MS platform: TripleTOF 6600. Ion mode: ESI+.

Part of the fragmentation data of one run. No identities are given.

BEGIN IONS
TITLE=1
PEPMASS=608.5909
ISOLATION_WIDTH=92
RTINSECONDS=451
120.0781 14
159.0891 23
262.1154 35
351.1313 33
368.1565 63
448.1935 38
565.2978 21
584.2878 16
629.2704 100
630.2721 38
648.3523 19
648.6862 23
854.4280 25
899.4384 68
900.4502 19
913.4663 15
998.5075 18
1022.5271 20
END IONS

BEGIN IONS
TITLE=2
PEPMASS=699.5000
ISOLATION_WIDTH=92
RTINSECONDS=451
120.0776 52
129.0998 32
400.1487 28
429.2661 100
653.8447 30
654.2407 30
661.2544 74
667.2058 33
671.3563 40
672.3372 38
679.3598 36
684.3618 31
721.3283 33
769.3386 33
839.3193 30
854.4197 30
913.4504 41
980.4723 43
END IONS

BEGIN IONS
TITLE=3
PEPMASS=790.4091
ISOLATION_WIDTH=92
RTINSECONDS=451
129.1010 100
173.1266 61
183.1088 46
187.1413 52
201.1203 47
527.3192 81
565.2892 46
656.3576 48
756.8287 44
765.5960 44
774.3145 45
775.4245 89
777.4412 45
792.4269 48
797.4012 48
798.4575 45
800.3696 45
820.4245 46
END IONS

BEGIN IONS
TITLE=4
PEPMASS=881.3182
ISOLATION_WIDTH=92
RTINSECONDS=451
173.1283 62
279.1280 73
472.2661 74
709.6509 76
714.5585 66
745.4073 95
751.5892 69
767.3441 88
795.5349 71
888.4745 61
891.4706 76
899.4424 71
906.9190 60
907.4658 60
913.4474 100
914.4788 62
921.9849 79
1091.5441 76
END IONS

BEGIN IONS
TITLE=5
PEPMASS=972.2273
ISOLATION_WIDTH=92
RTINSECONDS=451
129.1016 13
559.2977 21
687.3967 12
798.8721 12
825.3798 15
847.3610 28
848.3541 14
849.3466 15
865.4163 12
949.2900 26
950.3048 16
961.0545 98
961.5305 100
962.0415 48
972.0650 15
972.5118 15
1022.5340 12
1191.5708 14
END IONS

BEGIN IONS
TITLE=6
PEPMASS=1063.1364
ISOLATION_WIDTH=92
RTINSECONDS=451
456.2471 38
740.2664 67
745.4014 41
768.2667 47
782.4872 88
797.3909 46
803.4553 42
812.5411 38
840.3886 41
878.5104 40
895.1492 40
917.4572 41
934.4437 50
942.4794 59
985.3540 47
1027.5431 100
1049.5314 60
1052.3704 39
END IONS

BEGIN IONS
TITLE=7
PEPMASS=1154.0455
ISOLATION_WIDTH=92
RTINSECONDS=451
730.3494 28
760.4764 23
867.5825 28
906.3638 26
923.4030 26
963.3502 23
972.4249 24
978.4800 27
989.2748 24
998.4639 27
1011.2794 27
1128.6010 100
1129.5758 54
1130.5869 27
1130.6482 25
1135.6433 38
1150.5798 46
1174.4767 26
END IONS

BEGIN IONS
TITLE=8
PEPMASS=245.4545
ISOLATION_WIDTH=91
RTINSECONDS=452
141.9557 30
149.0202 45
182.9588 66
205.0846 39
207.0294 36
208.9418 28
214.9133 28
217.1048 35
223.0594 100
223.9841 54
224.0615 23
230.8878 30
246.8600 29
261.1665 25
269.9553 55
271.9518 49
279.1564 58
281.0493 46
END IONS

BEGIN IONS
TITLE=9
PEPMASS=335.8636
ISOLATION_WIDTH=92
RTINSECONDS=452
120.0787 8
182.0775 6
258.8560 6
272.8760 8
281.0486 100
282.0489 23
283.0452 16
297.0792 65
298.0789 18
299.0669 20
301.1399 38
308.0861 13
313.9019 13
315.1319 10
317.1359 10
340.1839 11
355.0678 10
371.1001 12
END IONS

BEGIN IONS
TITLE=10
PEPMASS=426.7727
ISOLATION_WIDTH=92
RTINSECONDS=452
120.0784 40
369.8127 36
371.7896 54
389.5184 36
393.2996 37
399.3472 49
401.7886 37
404.7963 37
408.7825 36
413.8066 46
421.3276 42
425.2068 47
430.8835 50
441.7991 100
442.7996 42
445.7973 55
449.7892 60
459.3117 46
END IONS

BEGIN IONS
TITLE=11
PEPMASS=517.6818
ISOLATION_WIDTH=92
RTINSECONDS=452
199.1785 12
227.1736 37
228.1781 4
295.1631 43
296.1650 8
340.2569 30
341.2605 6
441.7977 8
442.7977 3
445.7928 6
521.3339 100
522.3344 29
523.3374 5
564.8056 9
565.3062 6
797.3875 4
898.4337 8
899.4417 4
END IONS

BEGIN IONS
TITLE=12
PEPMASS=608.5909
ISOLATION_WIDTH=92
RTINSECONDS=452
120.0784 33
159.0899 35
262.1163 34
351.1324 43
368.1581 56
448.1951 36
457.2353 29
565.2975 27
629.2716 100
630.2704 37
648.6898 28
654.3629 24
731.3503 25
816.4046 30
899.4355 98
913.4584 40
998.4963 27
1022.5284 32
END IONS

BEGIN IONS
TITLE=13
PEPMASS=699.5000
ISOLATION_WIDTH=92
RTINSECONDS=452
120.0793 19
129.0992 35
136.0749 24
201.1197 17
426.1622 23
429.2686 100
430.2727 20
580.2888 33
619.3376 22
671.3456 22
679.3622 63
680.3547 21
684.3630 54
685.3543 20
701.3413 25
780.4084 47
783.4335 31
879.4774 20
END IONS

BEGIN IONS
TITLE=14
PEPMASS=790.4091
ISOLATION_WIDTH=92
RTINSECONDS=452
101.0675 27
129.0997 36
130.0635 28
159.0878 97
173.1261 71
183.1094 96
187.1417 35
200.1367 55
228.1313 30
646.6487 29
651.5876 27
702.2518 27
737.3654 31
766.8563 27
777.9539 49
803.3265 100
951.1426 39
1130.5419 26
END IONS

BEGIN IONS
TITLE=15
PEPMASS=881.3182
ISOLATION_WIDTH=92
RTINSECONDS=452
129.1017 48
442.2288 39
619.3477 52
656.3629 41
701.3950 100
702.3968 46
745.3093 48
766.6685 45
881.4455 59
881.7673 76
913.4537 76
914.4592 65
1006.4831 42
1012.4854 51
1051.4508 47
1061.5249 67
1108.5577 41
1173.6646 49
END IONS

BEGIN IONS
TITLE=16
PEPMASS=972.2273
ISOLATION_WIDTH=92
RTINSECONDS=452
712.3077 25
767.6308 26
780.4839 35
782.3319 26
847.3546 32
848.3772 29
937.4865 26
949.2897 25
961.0443 100
961.5316 88
961.5920 29
962.0330 57
1018.0268 31
1109.5508 30
1138.5789 30
1177.5637 34
1192.5687 31
1193.5884 37
END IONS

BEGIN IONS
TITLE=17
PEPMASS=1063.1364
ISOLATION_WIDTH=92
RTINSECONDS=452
200.1362 77
276.0806 56
611.2886 50
740.2978 57
745.4040 50
768.3038 99
780.3840 64
850.3642 75
850.6111 48
860.3997 54
869.4490 49
877.4879 57
881.4369 54
941.4573 45
975.5495 63
1027.5415 100
1030.4146 59
1156.4808 56
END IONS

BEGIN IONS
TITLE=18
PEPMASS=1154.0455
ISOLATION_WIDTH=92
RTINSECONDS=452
437.2329 31
711.2886 31
731.3416 31
866.4039 65
867.4562 30
891.5546 46
912.3131 31
917.3699 47
929.4706 39
948.8420 32
953.4612 36
956.4297 36
963.3435 36
1048.3883 38
1105.2333 30
1112.5663 39
1128.6110 100
1130.6276 33
END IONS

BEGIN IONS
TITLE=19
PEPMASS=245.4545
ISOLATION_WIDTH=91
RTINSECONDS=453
141.9563 27
149.0205 50
182.9589 57
190.9379 22
205.0847 41
207.0298 43
208.9429 22
214.9158 27
217.1040 52
223.0608 100
223.9870 47
230.8904 23
239.0878 28
267.0613 30
269.9557 41
271.9533 41
279.1565 75
281.0470 49
END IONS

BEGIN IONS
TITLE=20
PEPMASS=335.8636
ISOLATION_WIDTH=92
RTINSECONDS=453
132.0997 11
258.8597 10
281.0479 100
282.0467 26
283.0470 15
297.0793 64
298.0822 18
299.0678 23
300.0625 8
300.8790 8
301.1384 29
308.0893 14
313.9006 10
340.1831 28
355.0746 8
359.1612 16
371.0978 7
530.2548 8
END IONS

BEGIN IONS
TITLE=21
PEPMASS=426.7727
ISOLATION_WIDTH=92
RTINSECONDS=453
120.0786 40
221.1220 46
367.8066 44
371.7922 80
375.7885 45
392.8099 41
399.2008 43
399.3536 47
400.7933 43
415.8065 47
421.7964 43
428.8835 43
429.0809 43
432.8826 47
441.7938 91
445.7878 91
449.7890 100
459.3150 61
END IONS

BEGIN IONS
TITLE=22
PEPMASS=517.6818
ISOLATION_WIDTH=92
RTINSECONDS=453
199.1781 11
227.1738 37
228.1755 5
263.1374 6
295.1634 45
296.1632 7
340.2573 26
341.2578 5
441.7986 18
442.7980 7
443.7961 4
445.7931 15
446.7918 4
521.3331 100
522.3342 27
564.8035 7
565.2996 4
898.4424 6
END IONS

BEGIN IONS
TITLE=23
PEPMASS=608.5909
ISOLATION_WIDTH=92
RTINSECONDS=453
120.0778 32
150.0551 51
159.0892 34
256.1979 47
284.1974 41
351.1336 35
368.1542 46
457.2367 35
578.3506 33
629.2697 100
643.8481 51
644.3438 34
816.3939 39
834.3847 68
834.8864 42
899.4443 68
913.4674 94
1060.5312 33
END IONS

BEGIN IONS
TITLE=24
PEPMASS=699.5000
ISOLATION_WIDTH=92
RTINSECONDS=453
129.1000 45
136.0729 35
283.1399 37
294.1800 23
426.1619 33
429.2663 78
580.2912 54
619.3430 30
679.3591 67
684.3626 100
685.3664 28
750.3694 34
750.8699 25
780.4025 97
781.4092 30
783.4279 50
784.4346 28
879.4726 25
END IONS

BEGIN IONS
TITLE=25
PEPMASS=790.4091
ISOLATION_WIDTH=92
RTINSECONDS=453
101.0691 24
110.0691 21
129.1012 20
130.0651 28
159.0877 91
173.1251 39
183.1099 100
200.1362 55
233.1491 20
654.3391 25
778.4368 21
780.4009 35
803.3348 65
804.3397 22
885.0579 24
895.4240 21
951.1058 34
958.7914 20
END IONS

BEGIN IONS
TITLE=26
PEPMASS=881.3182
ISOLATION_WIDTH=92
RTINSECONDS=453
129.0997 48
294.1771 32
619.3417 36
701.3885 34
881.4457 61
881.7827 100
882.1086 79
882.4375 29
884.4655 23
900.4364 23
913.4529 36
1012.4816 35
1012.9838 30
1060.5419 28
1125.5671 26
1126.0356 45
1175.0703 50
1175.5612 36
END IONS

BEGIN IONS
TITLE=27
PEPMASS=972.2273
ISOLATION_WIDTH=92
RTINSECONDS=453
426.1632 100
458.1907 31
497.2310 41
525.2474 30
580.2816 35
711.3177 35
780.4058 42
834.3821 42
834.8856 38
835.3958 30
847.3519 39
878.4445 31
961.0467 33
961.5305 36
1017.4916 48
1018.4905 36
1138.5886 72
1138.6426 40
END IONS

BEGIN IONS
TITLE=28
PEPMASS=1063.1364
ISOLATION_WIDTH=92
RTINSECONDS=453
138.0592 43
183.1077 43
200.1365 54
426.1660 63
780.3927 55
782.4685 100
783.4756 51
841.3833 53
873.4019 48
881.4580 44
914.4468 55
975.9572 48
1029.4747 47
1052.5038 55
1053.3959 46
1074.5062 83
1138.5745 52
1139.5845 71
END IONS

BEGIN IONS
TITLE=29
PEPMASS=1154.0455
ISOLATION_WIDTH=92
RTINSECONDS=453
835.3648 47
847.4514 39
876.5898 40
906.4405 41
911.5091 49
919.5059 66
934.3983 66
948.3469 58
960.3203 39
963.9009 42
964.8037 50
969.2714 42
997.4871 85
1037.3895 52
1126.9977 45
1128.6178 70
1129.6157 100
1151.6042 61
END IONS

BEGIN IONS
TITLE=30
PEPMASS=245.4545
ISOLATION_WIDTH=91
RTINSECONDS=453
141.9564 25
149.0205 49
182.9592 58
190.9346 21
205.0822 40
207.0298 39
208.9396 25
214.9151 24
217.1029 48
223.0603 100
223.9852 48
230.8871 24
246.8593 29
267.0585 34
269.9556 44
271.9528 32
279.1541 50
281.0474 44
END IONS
